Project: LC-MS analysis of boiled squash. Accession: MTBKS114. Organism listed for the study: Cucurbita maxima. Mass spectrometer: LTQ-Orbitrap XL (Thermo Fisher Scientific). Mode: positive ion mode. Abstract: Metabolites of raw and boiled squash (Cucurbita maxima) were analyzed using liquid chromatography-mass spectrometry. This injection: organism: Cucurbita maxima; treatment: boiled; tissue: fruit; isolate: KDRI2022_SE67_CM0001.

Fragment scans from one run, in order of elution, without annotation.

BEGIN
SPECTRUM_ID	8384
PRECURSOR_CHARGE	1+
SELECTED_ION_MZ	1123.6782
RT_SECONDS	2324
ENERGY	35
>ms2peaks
863.3977,2.7 | 994.5438,6.9 | 1037.6093,4.2 | 1065.5636,100.0 | 1095.7006,2.9 | 1105.6021,25.5
END

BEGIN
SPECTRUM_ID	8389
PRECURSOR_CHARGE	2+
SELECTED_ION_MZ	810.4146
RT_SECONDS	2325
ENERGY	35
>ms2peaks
666.0404,14.3 | 680.0073,45.1 | 681.0106,8.5 | 722.5691,12.0 | 736.6818,100.0 | 787.8510,9.3 | 788.5774,8.9 | 1164.4785,17.5 | 1165.4917,11.0 | 1221.4879,9.0
END

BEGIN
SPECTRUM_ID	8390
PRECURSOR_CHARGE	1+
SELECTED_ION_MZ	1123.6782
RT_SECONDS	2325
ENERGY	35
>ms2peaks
863.4441,2.9 | 994.5718,7.3 | 1037.5413,3.7 | 1065.5408,100.0 | 1095.5663,3.5 | 1105.5774,24.7
END

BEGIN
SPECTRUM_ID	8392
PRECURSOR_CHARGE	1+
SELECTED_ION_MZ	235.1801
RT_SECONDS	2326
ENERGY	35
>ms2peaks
86.0305,100.0 | 87.1152,4.4
END

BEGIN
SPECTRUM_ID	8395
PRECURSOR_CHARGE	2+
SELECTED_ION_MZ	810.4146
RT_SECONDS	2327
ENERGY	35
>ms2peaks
666.0703,20.7 | 679.8300,47.9 | 680.4778,46.9 | 722.6323,17.2 | 736.3374,100.0 | 737.0410,74.9 | 787.7807,15.1 | 788.5264,13.4 | 1164.4644,28.9 | 1165.5254,19.7
END

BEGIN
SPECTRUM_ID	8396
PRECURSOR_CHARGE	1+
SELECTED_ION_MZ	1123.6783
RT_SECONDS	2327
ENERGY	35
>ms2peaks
863.4728,2.3 | 994.5088,7.0 | 1037.5657,4.2 | 1065.5527,100.0 | 1095.5509,3.3 | 1105.6261,24.5
END

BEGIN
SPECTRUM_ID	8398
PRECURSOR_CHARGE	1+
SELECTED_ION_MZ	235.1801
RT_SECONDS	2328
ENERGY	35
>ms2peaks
86.0006,100.0 | 87.0078,4.7
END

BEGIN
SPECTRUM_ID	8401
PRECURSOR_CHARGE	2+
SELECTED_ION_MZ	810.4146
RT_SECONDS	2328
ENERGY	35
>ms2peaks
666.0582,22.4 | 680.0237,80.2 | 722.6439,20.6 | 736.3595,100.0 | 737.0192,68.0 | 788.0822,28.1 | 1065.4282,14.6 | 1164.4712,31.2 | 1165.4951,15.9 | 1221.5077,14.5
END

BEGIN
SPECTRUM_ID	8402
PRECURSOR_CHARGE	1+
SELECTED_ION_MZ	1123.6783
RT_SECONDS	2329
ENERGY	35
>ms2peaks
863.4014,3.2 | 994.5457,6.5 | 1037.5381,4.3 | 1065.5609,100.0 | 1066.5786,2.2 | 1095.6693,3.4 | 1105.6124,25.4
END

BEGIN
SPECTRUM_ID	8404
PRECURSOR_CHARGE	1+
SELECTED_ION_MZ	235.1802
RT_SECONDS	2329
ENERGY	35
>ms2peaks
86.0172,100.0 | 87.0077,5.4
END

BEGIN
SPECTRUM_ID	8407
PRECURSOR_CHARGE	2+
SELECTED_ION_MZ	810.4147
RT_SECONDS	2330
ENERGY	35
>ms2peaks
666.1166,27.6 | 680.0618,84.1 | 681.0427,14.9 | 722.6353,18.7 | 736.2637,93.2 | 737.0262,100.0 | 788.0623,29.6 | 1164.4058,27.4 | 1165.5162,21.7 | 1221.5748,13.5
END

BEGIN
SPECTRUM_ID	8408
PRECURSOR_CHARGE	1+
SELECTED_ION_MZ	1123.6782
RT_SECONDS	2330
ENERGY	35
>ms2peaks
994.5189,7.0 | 1037.6304,4.2 | 1065.5417,100.0 | 1066.6625,2.1 | 1095.5387,3.3 | 1105.5896,23.2
END

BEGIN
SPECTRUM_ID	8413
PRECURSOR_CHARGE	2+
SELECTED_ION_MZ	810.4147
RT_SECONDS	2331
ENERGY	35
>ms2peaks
666.1251,23.4 | 679.8791,61.0 | 680.5455,48.6 | 736.2711,100.0 | 737.0303,94.0 | 787.8093,16.4 | 788.5172,15.7 | 1065.3503,16.5 | 1164.4474,31.0 | 1165.4905,18.6
END

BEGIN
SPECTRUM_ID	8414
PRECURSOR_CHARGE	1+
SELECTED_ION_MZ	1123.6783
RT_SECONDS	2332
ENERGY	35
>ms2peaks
863.4150,2.5 | 994.5757,6.9 | 1037.5909,4.4 | 1065.5938,100.0 | 1095.5477,3.6 | 1105.5486,24.0
END

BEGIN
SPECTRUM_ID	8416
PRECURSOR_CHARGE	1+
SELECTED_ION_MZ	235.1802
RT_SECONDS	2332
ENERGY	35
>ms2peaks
85.9910,100.0 | 87.1327,5.6
END

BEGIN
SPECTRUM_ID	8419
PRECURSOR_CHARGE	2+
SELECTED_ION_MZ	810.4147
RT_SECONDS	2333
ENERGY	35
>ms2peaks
679.7632,50.6 | 680.4817,40.4 | 722.6011,21.8 | 736.3909,100.0 | 737.0170,70.2 | 788.2750,24.7 | 1065.4581,12.8 | 1164.4342,28.0 | 1165.4784,21.3 | 1221.5110,14.1
END

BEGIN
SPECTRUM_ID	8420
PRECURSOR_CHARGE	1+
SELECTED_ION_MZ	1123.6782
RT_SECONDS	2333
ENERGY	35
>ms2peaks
863.6439,2.4 | 994.5343,7.2 | 1037.5731,3.9 | 1065.5159,100.0 | 1095.5253,4.1 | 1105.5895,22.9
END

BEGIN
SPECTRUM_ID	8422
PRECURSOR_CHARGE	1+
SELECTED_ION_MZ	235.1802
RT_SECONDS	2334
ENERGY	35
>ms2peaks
86.0085,100.0 | 87.0811,4.6
END

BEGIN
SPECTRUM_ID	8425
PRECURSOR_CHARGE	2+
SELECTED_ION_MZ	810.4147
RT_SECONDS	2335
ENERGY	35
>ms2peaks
666.0970,12.9 | 679.8683,35.0 | 680.5492,24.1 | 722.5909,14.2 | 736.5565,100.0 | 737.4488,16.2 | 787.8161,12.4 | 1164.4451,20.4 | 1165.4749,12.0 | 1221.4807,9.4
END

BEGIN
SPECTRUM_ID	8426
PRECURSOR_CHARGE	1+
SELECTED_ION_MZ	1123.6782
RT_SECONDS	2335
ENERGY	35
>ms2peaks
863.5732,2.1 | 994.5437,7.1 | 1037.6068,3.8 | 1065.5294,100.0 | 1066.5745,2.2 | 1095.5425,3.8 | 1105.5491,23.3
END

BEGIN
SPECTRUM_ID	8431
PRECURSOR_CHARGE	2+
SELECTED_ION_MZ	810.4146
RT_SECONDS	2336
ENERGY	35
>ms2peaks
665.9986,12.7 | 680.0601,46.8 | 722.6184,11.1 | 736.6744,100.0 | 787.8849,7.4 | 788.5001,7.7 | 1065.3876,7.5 | 1164.5059,18.1 | 1165.5095,10.7 | 1221.4961,8.4
END

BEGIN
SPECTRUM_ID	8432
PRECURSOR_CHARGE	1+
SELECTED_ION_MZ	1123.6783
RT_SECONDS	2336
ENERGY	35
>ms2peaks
863.4127,2.9 | 994.5444,7.2 | 1037.6488,3.6 | 1065.5439,100.0 | 1066.6377,2.1 | 1095.5845,3.5 | 1105.6222,25.2
END

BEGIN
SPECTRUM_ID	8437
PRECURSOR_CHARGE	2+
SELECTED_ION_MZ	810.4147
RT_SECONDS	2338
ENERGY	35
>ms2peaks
680.0193,76.0 | 680.9981,12.8 | 722.6235,20.1 | 736.3528,100.0 | 737.0519,72.4 | 787.8926,21.5 | 1065.3613,12.2 | 1164.4337,29.1 | 1165.4956,19.7 | 1221.5012,13.2
END

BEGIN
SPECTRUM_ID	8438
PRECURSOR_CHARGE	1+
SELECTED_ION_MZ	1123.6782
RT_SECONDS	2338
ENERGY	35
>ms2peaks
863.4850,2.7 | 994.5391,7.7 | 1037.6295,4.7 | 1065.5688,100.0 | 1066.5786,2.2 | 1095.5520,3.5 | 1105.5652,23.6
END

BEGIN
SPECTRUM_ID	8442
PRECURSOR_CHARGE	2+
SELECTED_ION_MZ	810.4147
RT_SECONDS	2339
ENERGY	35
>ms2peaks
666.1376,25.5 | 680.0454,88.2 | 736.2902,100.0 | 737.0073,91.4 | 788.0267,27.6 | 793.2253,13.2 | 1065.4628,13.4 | 1164.5381,31.6 | 1165.4674,20.9 | 1221.5071,15.2
END

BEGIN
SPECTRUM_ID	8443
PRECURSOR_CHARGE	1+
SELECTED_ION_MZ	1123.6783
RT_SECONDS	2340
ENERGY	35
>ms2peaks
863.5759,2.2 | 994.5288,7.6 | 1037.6022,4.2 | 1065.6060,100.0 | 1095.5359,3.5 | 1105.5931,24.1
END

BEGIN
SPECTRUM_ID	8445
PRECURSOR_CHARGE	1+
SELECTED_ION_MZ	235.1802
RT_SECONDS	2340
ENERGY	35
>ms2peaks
86.0234,100.0 | 87.1280,5.1
END

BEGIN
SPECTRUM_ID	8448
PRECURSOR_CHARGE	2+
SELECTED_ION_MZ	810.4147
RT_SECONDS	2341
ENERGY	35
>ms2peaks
666.1107,22.2 | 680.0366,84.6 | 681.0489,14.4 | 722.4448,15.2 | 736.3453,100.0 | 737.0604,79.8 | 787.8493,15.2 | 1065.3962,14.6 | 1164.5693,30.5 | 1165.4990,15.2
END

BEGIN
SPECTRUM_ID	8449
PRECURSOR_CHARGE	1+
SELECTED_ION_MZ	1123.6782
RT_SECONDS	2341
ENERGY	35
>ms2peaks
863.4579,2.4 | 994.6243,6.6 | 1037.5741,4.3 | 1065.5629,100.0 | 1066.6857,2.4 | 1095.5388,3.8 | 1105.5780,23.4
END

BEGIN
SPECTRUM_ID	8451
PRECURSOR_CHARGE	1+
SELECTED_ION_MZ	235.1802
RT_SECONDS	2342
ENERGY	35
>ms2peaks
86.0285,100.0 | 87.0120,5.1
END
